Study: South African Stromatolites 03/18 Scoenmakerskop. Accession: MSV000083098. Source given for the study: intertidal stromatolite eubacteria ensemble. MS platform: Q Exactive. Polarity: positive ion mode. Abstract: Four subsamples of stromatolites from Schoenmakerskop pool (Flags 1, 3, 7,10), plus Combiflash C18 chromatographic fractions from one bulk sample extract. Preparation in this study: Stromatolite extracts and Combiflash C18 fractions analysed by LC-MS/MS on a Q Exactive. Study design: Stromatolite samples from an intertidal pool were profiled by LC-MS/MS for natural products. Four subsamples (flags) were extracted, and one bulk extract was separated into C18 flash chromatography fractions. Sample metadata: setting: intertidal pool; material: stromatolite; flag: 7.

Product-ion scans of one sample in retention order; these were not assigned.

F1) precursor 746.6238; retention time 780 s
[85.029,21]
[113.060,25]
[144.102,64]
[162.113,47]
[460.400,1000]
[659.523,291]
[672.555,60]
[746.628,951]

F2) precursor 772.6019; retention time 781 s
[85.029,24]
[113.060,89]
[403.281,45]
[415.281,22]
[417.298,35]
[486.415,47]
[685.538,1000]
[698.569,198]
[762.271,23]
[772.605,609]

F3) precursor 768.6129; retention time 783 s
[104.107,31]
[681.543,1000]
[694.575,324]
[710.590,34]
[768.616,466]

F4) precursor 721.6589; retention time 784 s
[83.084,29]
[97.099,27]
[116.069,185]
[352.285,61]
[380.316,463]
[439.390,66]
[633.506,32]
[634.510,250]
[647.542,60]
[721.653,1000]

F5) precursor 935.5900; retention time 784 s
[451.255,158]
[519.239,210]
[536.242,166]
[537.252,136]
[551.266,576]
[553.281,202]
[597.272,99]
[639.282,678]
[657.293,174]
[935.589,1000]

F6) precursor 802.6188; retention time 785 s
[140.068,665]
[236.150,45]
[377.305,46]
[417.298,260]
[681.543,1000]
[685.537,64]
[699.555,40]
[715.554,224]
[740.616,99]
[802.620,581]

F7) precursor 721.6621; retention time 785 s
[83.084,34]
[97.099,29]
[116.069,221]
[352.285,66]
[380.316,448]
[439.389,59]
[633.506,34]
[634.510,283]
[647.542,65]
[721.654,1000]

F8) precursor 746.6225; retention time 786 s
[85.029,23]
[113.060,28]
[144.102,60]
[162.113,41]
[460.400,977]
[659.522,391]
[672.555,72]
[746.628,1000]

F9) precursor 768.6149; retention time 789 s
[104.104,30]
[681.543,1000]
[694.575,322]
[710.595,37]
[768.616,618]

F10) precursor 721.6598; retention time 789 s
[83.084,35]
[97.100,31]
[116.069,223]
[352.285,78]
[380.316,502]
[439.389,60]
[633.505,35]
[634.511,245]
[647.541,63]
[721.653,1000]

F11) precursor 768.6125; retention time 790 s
[104.107,54]
[252.144,25]
[406.367,26]
[681.543,1000]
[694.575,344]
[710.589,29]
[768.618,539]

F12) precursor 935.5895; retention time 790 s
[451.254,152]
[465.227,86]
[519.239,204]
[536.242,139]
[537.251,119]
[551.266,588]
[553.281,165]
[639.282,702]
[657.293,133]
[935.589,1000]

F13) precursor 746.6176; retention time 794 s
[85.029,22]
[113.060,42]
[144.102,67]
[162.113,47]
[460.400,1000]
[659.523,527]
[672.554,110]
[746.626,930]

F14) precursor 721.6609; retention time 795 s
[83.084,27]
[97.100,32]
[116.069,217]
[352.284,54]
[380.316,459]
[439.389,60]
[633.507,28]
[634.510,250]
[647.542,57]
[721.652,1000]

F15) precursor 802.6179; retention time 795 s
[140.068,712]
[236.149,33]
[377.304,64]
[399.289,28]
[417.297,262]
[681.543,1000]
[685.538,73]
[715.555,197]
[740.617,137]
[802.620,710]

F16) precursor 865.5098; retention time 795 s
[270.985,58]
[329.027,136]
[459.217,70]
[460.228,43]
[533.254,505]
[583.253,298]
[592.268,152]
[593.276,594]
[609.269,138]
[865.511,1000]

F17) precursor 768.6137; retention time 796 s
[104.107,70]
[132.102,21]
[236.149,33]
[252.144,36]
[406.367,26]
[681.543,1000]
[694.575,370]
[710.592,27]
[768.618,682]

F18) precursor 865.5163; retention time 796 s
[270.985,66]
[329.029,116]
[459.216,81]
[460.225,67]
[533.255,722]
[583.253,317]
[592.267,224]
[593.275,691]
[609.268,151]
[865.513,1000]

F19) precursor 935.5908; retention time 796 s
[451.254,127]
[519.240,171]
[536.241,127]
[537.253,118]
[551.266,538]
[553.282,135]
[597.271,94]
[639.282,642]
[657.293,194]
[935.589,1000]

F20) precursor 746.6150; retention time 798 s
[85.028,31]
[113.060,41]
[144.102,55]
[162.113,41]
[460.400,907]
[659.523,587]
[672.554,124]
[746.625,1000]

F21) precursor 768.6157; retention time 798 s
[104.107,95]
[236.150,39]
[252.145,31]
[681.543,1000]
[694.575,358]
[710.593,36]
[768.620,695]

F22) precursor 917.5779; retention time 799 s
[487.214,389]
[503.245,863]
[551.266,345]
[552.275,346]
[565.247,586]
[579.261,705]
[621.273,578]
[639.281,1000]
[885.554,645]
[917.569,659]

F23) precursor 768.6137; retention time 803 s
[104.107,180]
[118.086,27]
[132.102,38]
[236.150,58]
[252.144,78]
[406.365,26]
[681.543,1000]
[694.575,376]
[710.597,35]
[768.619,908]

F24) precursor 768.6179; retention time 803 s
[104.107,206]
[118.087,36]
[132.102,39]
[236.149,69]
[252.145,87]
[406.364,29]
[681.543,988]
[694.576,382]
[710.596,51]
[768.618,1000]

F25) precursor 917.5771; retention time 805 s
[503.245,937]
[521.257,385]
[547.233,296]
[552.273,349]
[565.245,754]
[579.261,920]
[607.256,525]
[639.283,1000]
[885.552,685]
[917.569,724]

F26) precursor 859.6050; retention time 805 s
[463.249,32]
[493.262,51]
[507.272,59]
[537.280,73]
[553.321,54]
[563.301,38]
[580.302,278]
[581.312,1000]
[791.600,270]
[859.608,865]

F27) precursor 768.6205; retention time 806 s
[104.107,261]
[132.102,30]
[195.002,27]
[236.150,118]
[252.144,73]
[516.394,33]
[638.926,27]
[681.543,1000]
[694.575,338]
[768.622,981]

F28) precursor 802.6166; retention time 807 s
[140.068,603]
[236.149,50]
[377.305,70]
[417.298,232]
[681.543,1000]
[685.539,93]
[699.551,40]
[715.551,327]
[740.618,109]
[802.618,683]

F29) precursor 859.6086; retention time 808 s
[463.247,26]
[493.261,42]
[507.276,54]
[537.289,84]
[551.266,29]
[553.316,64]
[580.305,325]
[581.313,1000]
[791.600,36]
[859.609,852]

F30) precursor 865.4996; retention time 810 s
[83.086,20]
[270.986,97]
[301.212,31]
[329.028,138]
[339.290,49]
[583.253,320]
[587.291,32]
[609.269,202]
[865.506,1000]

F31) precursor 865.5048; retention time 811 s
[91.905,43]
[270.986,107]
[301.210,39]
[327.226,53]
[329.029,176]
[339.290,62]
[583.253,384]
[587.286,63]
[609.268,228]
[865.506,1000]

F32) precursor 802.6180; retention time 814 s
[140.068,741]
[341.306,103]
[417.298,275]
[605.551,61]
[681.543,1000]
[685.536,91]
[699.554,67]
[715.550,431]
[740.617,109]
[802.617,778]

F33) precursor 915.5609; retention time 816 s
[503.244,1000]
[521.253,336]
[547.234,327]
[552.272,354]
[565.245,694]
[579.261,832]
[607.257,546]
[639.282,670]
[883.534,658]
[915.556,353]

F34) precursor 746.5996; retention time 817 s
[85.029,42]
[113.060,74]
[144.102,31]
[162.113,36]
[391.280,29]
[460.400,593]
[659.523,1000]
[672.555,223]
[678.608,30]
[746.609,956]

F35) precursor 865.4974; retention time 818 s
[91.906,46]
[270.987,138]
[327.229,40]
[329.027,223]
[339.289,40]
[583.253,403]
[587.287,62]
[604.539,43]
[609.269,233]
[865.504,1000]

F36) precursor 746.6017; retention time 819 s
[85.028,30]
[91.904,32]
[113.060,62]
[144.102,30]
[162.113,43]
[236.148,32]
[460.400,665]
[659.523,960]
[672.555,243]
[746.609,1000]

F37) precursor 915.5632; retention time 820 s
[503.245,1000]
[521.256,265]
[547.235,313]
[552.277,255]
[565.243,755]
[579.261,773]
[607.254,464]
[639.280,638]
[883.538,694]
[915.552,334]

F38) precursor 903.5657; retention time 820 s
[503.245,632]
[521.256,322]
[537.250,875]
[538.258,778]
[547.234,280]
[565.243,567]
[607.256,463]
[625.265,1000]
[885.553,298]
[903.575,706]

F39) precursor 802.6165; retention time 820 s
[140.068,782]
[377.305,65]
[417.297,324]
[433.293,57]
[681.543,1000]
[685.536,54]
[699.549,60]
[715.549,469]
[740.612,119]
[802.618,775]

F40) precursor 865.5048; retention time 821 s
[270.986,123]
[327.228,28]
[329.028,149]
[339.289,36]
[340.292,23]
[583.252,347]
[587.286,30]
[604.540,27]
[609.269,193]
[865.507,1000]

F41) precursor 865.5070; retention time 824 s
[198.965,18]
[270.986,105]
[288.997,22]
[301.212,33]
[327.228,29]
[329.029,158]
[339.291,18]
[583.253,338]
[609.268,188]
[865.508,1000]

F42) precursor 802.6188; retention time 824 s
[140.068,663]
[184.073,164]
[377.304,65]
[417.298,258]
[681.543,1000]
[685.538,61]
[699.552,71]
[715.545,429]
[740.623,111]
[802.619,615]

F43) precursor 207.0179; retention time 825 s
[115.964,1000]
[116.972,64]
[133.975,357]
[138.980,21]
[156.991,83]
[165.113,30]
[165.991,85]
[184.002,163]
